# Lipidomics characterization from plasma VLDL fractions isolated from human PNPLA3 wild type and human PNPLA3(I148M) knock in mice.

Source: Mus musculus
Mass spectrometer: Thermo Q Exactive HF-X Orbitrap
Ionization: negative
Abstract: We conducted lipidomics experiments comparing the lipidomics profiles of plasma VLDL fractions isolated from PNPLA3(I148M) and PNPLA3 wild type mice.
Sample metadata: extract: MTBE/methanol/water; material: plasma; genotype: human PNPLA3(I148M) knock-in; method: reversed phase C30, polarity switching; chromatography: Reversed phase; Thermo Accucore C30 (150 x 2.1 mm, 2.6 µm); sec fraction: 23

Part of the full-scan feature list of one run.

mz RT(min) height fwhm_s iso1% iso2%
337.206 2.81 5.8e4 5 - -
486.952 2.81 5.4e4 31 - -
586.838 2.82 6.0e4 12 - -
250.981 2.84 7.5e4 99 - -
390.822 2.84 7.3e4 102 - -
227.028 2.84 6.7e4 127 - -
307.196 2.84 6.1e4 14 - -
248.941 2.91 2.0e5 10 - -
652.829 2.91 5.2e4 12 - -
301.525 2.93 5.2e4 18 - -
212.979 2.94 5.1e4 28 - -
540.923 2.94 5.0e4 27 - -
249.214 2.97 5.4e4 18 - -
249.964 2.99 5.0e4 8 - -
236.930 3.00 8.1e4 21 - -
426.886 3.00 6.7e4 87 - -
229.008 3.00 6.4e4 72 - -
224.948 3.02 1.0e5 25 - -
392.820 3.02 9.3e4 83 - -
262.990 3.02 5.3e4 26 - -
239.903 3.02 5.2e4 19 - -
226.966 3.03 8.8e4 11 - -
394.891 3.03 5.5e4 14 - -
225.908 3.05 1.4e5 24 - -
212.965 3.05 6.5e4 35 - -
586.838 3.06 5.3e4 6 - -
346.997 3.08 7.1e4 28 - -
514.894 3.08 5.1e4 17 - -
248.936 3.10 8.1e4 7 - -
486.952 3.13 5.6e4 24 - -
249.118 3.15 6.7e4 60 - -
229.051 3.15 5.8e4 8 - -
588.835 3.15 5.4e4 19 - -
204.957 3.16 5.1e4 20 - -
492.856 3.19 5.5e4 74 - -
586.838 3.21 5.5e4 6 - -
328.904 3.22 5.3e4 17 - -
485.338 3.24 2.0e5 6 21 -
219.098 3.24 5.7e4 20 - -
248.933 3.27 6.1e4 5 - -
556.871 3.28 6.5e4 26 - -
272.051 3.28 5.9e4 20 - -
576.883 3.28 5.3e4 16 - -
339.904 3.30 1.8e5 301 - -
248.730 3.30 9.2e4 28 - -
224.946 3.30 8.4e4 12 - -
249.964 3.30 7.8e4 6 - -
249.214 3.30 7.2e4 26 - -
590.898 3.30 5.9e4 27 - -
638.813 3.31 5.2e4 17 - -
550.945 3.33 8.6e4 13 - -
371.119 3.33 6.6e4 18 - -
658.820 3.33 6.6e4 46 - -
522.910 3.33 6.3e4 25 - -
383.080 3.33 5.3e4 4 - -
249.007 3.34 1.9e5 30 - -
641.379 3.34 7.8e4 13 - -
554.939 3.34 5.2e4 32 - -
513.369 3.36 1.3e5 10 - -
616.870 3.36 6.4e4 19 - -
644.804 3.36 5.1e4 10 - -
561.879 3.37 5.6e4 15 - -
245.989 3.37 4.9e4 11 - -
224.949 3.39 9.8e4 29 - -
303.914 3.46 5.3e4 15 - -
363.222 3.48 1.0e5 8 - -
534.931 3.49 7.5e4 36 - -
304.914 3.49 6.4e4 55 - -
492.856 3.49 6.0e4 14 - -
472.911 3.49 5.0e4 8 - -
321.211 3.51 1.2e5 11 - -
484.332 3.51 9.3e4 7 - -
247.105 3.51 7.4e4 19 - -
249.003 3.52 1.8e5 17 - -
248.949 3.52 1.5e5 22 - -
357.091 3.52 5.4e4 9 - -
640.810 3.52 5.4e4 27 - -
573.891 3.52 5.2e4 18 - -
224.945 3.54 8.6e4 9 - -
616.870 3.54 6.5e4 10 - -
243.060 3.54 5.2e4 13 - -
634.881 3.55 5.3e4 23 - -
490.859 3.55 5.2e4 25 - -
260.916 3.57 5.3e4 17 - -
242.176 3.58 5.7e4 31 - -
728.436 3.60 8.0e4 10 - -
249.120 3.60 4.9e4 21 - -
219.098 3.61 5.9e4 36 - -
369.878 3.66 2.0e5 153 - -
356.888 3.66 6.1e4 79 - -
204.956 3.66 5.4e4 33 - -
586.838 3.67 7.4e4 20 - -
602.854 3.67 5.1e4 6 - -
494.872 3.67 4.9e4 21 - -
380.931 3.69 6.2e4 31 - -
301.524 3.69 5.1e4 13 - -
249.010 3.72 1.1e5 11 - -
248.730 3.72 7.7e4 4 - -
348.857 3.72 6.7e4 23 - -
576.882 3.72 6.3e4 16 - -
